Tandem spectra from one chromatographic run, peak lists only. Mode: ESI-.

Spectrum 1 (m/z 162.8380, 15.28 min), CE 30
89.0033	35
91.9053	16
92.9938	49
116.9981	19
118.9917	252
130.0166	42
131.0123	45
142.9910	70
144.0313	32
145.0284	18
162.8379	999

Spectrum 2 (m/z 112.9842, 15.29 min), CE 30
68.9942	999
70.6160	74
112.9837	56

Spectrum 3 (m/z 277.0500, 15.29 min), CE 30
234.1877	999
235.1902	60

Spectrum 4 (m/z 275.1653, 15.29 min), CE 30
129.0198	101
130.0153	412
131.0123	261
143.0349	44
144.0314	210
145.0284	126
231.0511	82
231.1747	213
232.0473	109
232.1782	20
233.0430	20
243.0307	20
244.0292	14
254.9850	24
257.0454	30
258.0453	28
275.1652	999

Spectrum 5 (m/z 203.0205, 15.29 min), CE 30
129.0199	72
130.0166	196
157.0152	333
158.0108	999

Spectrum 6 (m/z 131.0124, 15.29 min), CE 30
55.0492	584
87.0436	618
103.0761	624
113.1410	646
131.0123	999

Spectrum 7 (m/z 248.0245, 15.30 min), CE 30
71.9280	47
79.9556	47
87.0051	47
102.0036	84
102.9997	222
116.0200	50
117.0161	55
130.0166	94
131.0123	67
156.0122	66
157.0096	46
173.0275	233
174.0241	748
175.0191	443
176.9971	87
184.0017	197
188.9969	50
201.0213	204
202.0195	999
203.0146	599
206.9874	79
217.0328	146
218.0305	393
219.0287	224
220.0295	159
226.9950	115
228.9901	161
231.0482	91

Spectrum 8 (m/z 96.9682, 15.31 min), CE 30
70.3690	63
78.9574	999
79.9563	52

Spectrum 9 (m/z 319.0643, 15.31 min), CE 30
130.0166	231
131.0123	227
144.0313	185
169.0074	111
170.9878	162
173.0269	390
174.0239	999
175.0193	461
187.0430	216
188.0396	657
189.0363	202
194.9862	226
214.9941	517
232.9857	182
234.9989	248
238.9922	202
245.0266	116
256.2345	201
257.0457	184
258.9995	166
268.9852	114
276.0549	117
278.9863	731
287.0395	257
288.0338	222
298.9917	338
301.0563	580
302.0506	552

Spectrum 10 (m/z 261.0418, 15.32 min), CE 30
129.0198	252
130.0166	999
131.0122	616
217.0329	156
218.0310	262
219.0266	32
243.0308	102
244.0256	88
261.0396	87

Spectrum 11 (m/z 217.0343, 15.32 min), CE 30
86.0085	60
87.0052	65
88.0075	6
96.9583	6
130.0152	6
133.0090	9
143.0348	11
144.0315	39
152.9959	8
171.0302	43
172.0273	130
197.0031	8
199.0221	24
200.0189	31
217.0328	999

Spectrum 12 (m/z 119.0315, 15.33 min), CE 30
53.7594	901
56.6196	997
60.2080	942
78.7382	948
102.5668	999

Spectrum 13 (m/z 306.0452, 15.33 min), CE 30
130.0150	137
131.0122	214
173.0270	132
174.0241	999
175.0192	994
217.0328	42
218.0279	49
219.0268	34
220.9829	31
234.1878	33
243.0307	66
244.0294	140
244.9830	46
261.0396	54
262.0390	192
263.0356	97
264.9923	47
266.9862	156
287.0392	277
288.0336	741
289.0325	229

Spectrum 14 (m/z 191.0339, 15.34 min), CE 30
58.9931	125
87.9236	38
102.9472	999
103.9191	49
111.0075	41
130.0168	62
146.9372	349
160.8418	57
170.9856	64

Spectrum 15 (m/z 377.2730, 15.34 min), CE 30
61.9866	366
110.0398	264
162.9859	293
168.9887	271
174.1528	290
292.9837	999
309.2675	363
316.9817	541
356.9793	745

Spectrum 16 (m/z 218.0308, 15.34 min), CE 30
86.0085	22
87.0051	65
88.0075	5
130.0152	8
144.0314	27
145.0286	25
171.0302	5
172.0274	75
173.0224	87
198.9983	7
200.0187	17
201.0158	16
218.0310	999

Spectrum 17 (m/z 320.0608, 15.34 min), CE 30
130.0166	246
131.0123	423
138.0836	119
145.0268	148
173.0269	230
174.0243	933
175.0193	977
188.0390	673
189.0361	587
204.9881	135
214.9942	357
234.9989	126
236.9968	152
254.9864	121
258.0414	211
276.0549	178
277.0539	153
278.9885	311
279.1964	123
287.0395	143
288.0338	339
298.9917	210
301.0570	350
302.0504	999
303.0486	202

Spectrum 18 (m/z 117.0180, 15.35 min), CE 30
71.9848	275
73.0277	999
99.9243	279

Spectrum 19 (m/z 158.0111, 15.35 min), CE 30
86.9921	45
102.9878	76
113.0600	48
114.9872	103
129.0198	78
130.0165	999
131.0121	901
158.0106	196

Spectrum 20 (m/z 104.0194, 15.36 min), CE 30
53.2619	336
54.5999	359
58.1454	357
61.6212	363
70.9827	999
76.2273	362
85.2173	324
85.7782	364
94.1866	359

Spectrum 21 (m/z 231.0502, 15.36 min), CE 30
84.0359	12
86.0085	49
87.0051	46
95.0113	12
99.9243	36
100.0248	16
101.0209	31
102.0036	21
115.9193	39
116.9945	15
144.9225	15
147.0065	15
182.9878	22
187.8707	40
190.9915	33
200.0193	21
210.9992	47
213.0401	13
220.7930	11
231.0514	999

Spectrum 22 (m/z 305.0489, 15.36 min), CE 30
129.0198	31
130.0154	147
131.0126	111
145.0284	79
154.9915	51
173.0268	312
174.0241	999
175.0190	478
181.0084	49
216.9904	55
218.0310	52
220.9829	57
243.0307	67
244.0292	88
244.9830	96
261.0436	96
262.0382	142
264.9898	122
284.9978	49
286.0411	90
287.0389	551
288.0338	418

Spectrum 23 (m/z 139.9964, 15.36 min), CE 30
54.2090	120
55.3163	124
58.0840	111
59.2600	122
64.9197	124
69.7559	999
116.8962	126

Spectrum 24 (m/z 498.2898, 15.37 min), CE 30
81.9345	10
95.9110	9
110.9342	9
138.1144	10
310.9874	13
334.9881	16
426.1070	20
438.9807	22
454.1406	10
458.9799	15
478.4159	11
478.9821	12
498.2895	999

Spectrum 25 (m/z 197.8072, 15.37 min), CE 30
57.0210	24
80.9633	45
117.9546	27
130.0152	44
130.9909	52
160.8404	227
162.8380	767
176.9948	48
197.8081	999

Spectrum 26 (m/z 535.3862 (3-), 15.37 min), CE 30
194.3524	182
368.9739	295
390.9803	504
394.9923	220
408.9872	230
410.9872	369
414.9833	359
416.0035	225
431.0041	203
434.9951	442
454.9864	446
457.7606	204
474.9903	712
489.3804	999
490.3877	261
494.9828	407
514.9871	768
823.1603	210
928.5421	205
1056.7406	225
1229.3553	236

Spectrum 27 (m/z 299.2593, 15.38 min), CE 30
59.0125	50
71.0361	10
174.9995	15
195.0223	12
214.9942	21
238.9922	30
253.2536	306
254.2580	28
255.1951	13
258.9995	18
278.9885	43
299.2615	999

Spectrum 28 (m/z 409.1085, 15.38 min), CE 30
59.0550	9
79.8953	8
302.2496	9
304.9844	20
340.1998	50
341.1965	16
368.9807	12
388.9861	14
409.1049	999

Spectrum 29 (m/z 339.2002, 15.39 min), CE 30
183.0097	11
339.2025	999

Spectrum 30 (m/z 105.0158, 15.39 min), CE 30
54.3030	788
65.2149	979
76.0930	793
92.0333	850
97.4310	999
102.8888	815

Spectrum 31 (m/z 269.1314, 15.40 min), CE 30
62.9627	972
164.9957	44
185.0023	30
228.9901	86
248.9959	64
269.1317	999

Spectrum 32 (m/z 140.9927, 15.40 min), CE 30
71.9628	999
87.9363	823
92.5962	809

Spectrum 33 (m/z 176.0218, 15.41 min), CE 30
72.9484	39
92.9945	206
96.1163	36
111.0052	42
113.0004	235
114.0217	36
118.9647	115
130.0163	167
131.0128	171
133.0061	37
144.0313	41
146.0108	55
146.9608	999
147.9630	81
154.9915	100
160.9758	96
176.0205	239

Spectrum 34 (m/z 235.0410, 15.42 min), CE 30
86.0085	45
89.0034	198
102.0035	181
102.9998	999
104.0195	99
105.0158	53
107.0108	39
127.0168	38
130.9938	62
145.0284	68
150.9999	48
158.0108	44
159.0083	96
166.9917	68
170.9857	59
173.0269	39
174.0221	78
188.0394	148
189.0362	370
191.0140	41
194.9862	101
205.0298	44
214.9942	220
216.0355	68
217.0331	429
218.0313	413
235.0434	166

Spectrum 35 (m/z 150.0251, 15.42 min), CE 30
58.9931	42
78.9986	53
104.0195	497
105.0158	999
111.8520	42
130.0167	515
131.0122	666
150.0226	76

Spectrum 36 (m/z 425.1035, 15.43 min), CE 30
381.1103	999
382.1143	124
425.1073	443

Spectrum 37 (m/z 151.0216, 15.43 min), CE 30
92.9284	35
104.0196	149
105.0158	999
130.0163	162
131.0122	604
132.0122	65
151.0192	49

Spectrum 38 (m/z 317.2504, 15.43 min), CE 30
169.0074	42
212.9959	30
255.2336	999
256.2340	95
256.9828	98
276.9926	78
296.9961	71

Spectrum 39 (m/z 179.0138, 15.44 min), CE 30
89.0041	73
92.9947	92
102.0036	92
103.0005	188
132.0118	457
133.0086	999
141.8672	43
143.8643	58
150.9524	73
158.9874	56
179.0131	193

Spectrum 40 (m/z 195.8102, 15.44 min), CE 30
130.9910	538
133.0090	37
154.9915	41
160.8403	995
164.8350	98
174.9995	59
177.0149	55
195.8100	999

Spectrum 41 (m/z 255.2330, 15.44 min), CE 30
170.9858	11
214.9937	9
234.9989	6
255.2337	999

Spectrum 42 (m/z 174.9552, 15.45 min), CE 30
71.0804	40
118.9646	86
130.0166	31
146.9593	999
154.9915	66
160.9756	103
174.9555	136

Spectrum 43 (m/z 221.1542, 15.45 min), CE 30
58.9931	5
89.0034	36
131.0121	30
145.0284	9
154.9915	7
174.0221	5
175.0191	71
176.0177	14
185.8741	11
191.0149	13
221.1544	999

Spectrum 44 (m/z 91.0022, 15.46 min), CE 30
70.8372	999
71.7946	922

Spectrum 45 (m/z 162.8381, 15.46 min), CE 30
89.0041	19
92.9947	34
118.9906	202
130.0166	31
131.0123	31
133.0105	18
142.9906	83
144.0313	24
162.8379	999

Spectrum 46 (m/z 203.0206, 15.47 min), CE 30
129.0198	71
130.0166	187
157.0152	371
158.0108	999

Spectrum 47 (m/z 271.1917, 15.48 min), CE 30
209.1909	345
210.1933	26
253.1808	692
254.1847	56
271.1913	999

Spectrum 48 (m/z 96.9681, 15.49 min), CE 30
78.9574	999
79.9556	44

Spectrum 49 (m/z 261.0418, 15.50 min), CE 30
129.0197	271
130.0166	999
131.0122	593
217.0357	154
218.0308	259
219.0262	37
243.0307	100
244.0289	84
261.0434	97

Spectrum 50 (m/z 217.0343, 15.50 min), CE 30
69.8977	18
85.0125	8
86.0084	64
87.0051	56
96.9583	6
104.0840	6
113.0030	7
130.0166	9
133.0090	8
143.0364	15
144.0316	40
152.9959	8
171.0304	45
172.0272	129
176.9970	10
197.0031	10
199.0249	15
200.0194	31
217.0328	999

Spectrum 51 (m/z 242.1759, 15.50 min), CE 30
69.9494	120
111.1251	20
116.9945	19
146.9609	46
169.9366	22
172.0167	21
174.9556	67
181.1588	124
182.9878	22
198.1860	21
199.1902	20
202.9929	23
223.0002	39
224.1639	34
225.1509	353
226.1507	37
242.1777	999

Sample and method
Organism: Homo sapiens
MS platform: Agilent 6545 QTOF
Material: breast cancer cells
Extract: 80% methanol
Genotype: KDM2B knockdown (shKDM2B)
Strain: MDA-MB-231
Sample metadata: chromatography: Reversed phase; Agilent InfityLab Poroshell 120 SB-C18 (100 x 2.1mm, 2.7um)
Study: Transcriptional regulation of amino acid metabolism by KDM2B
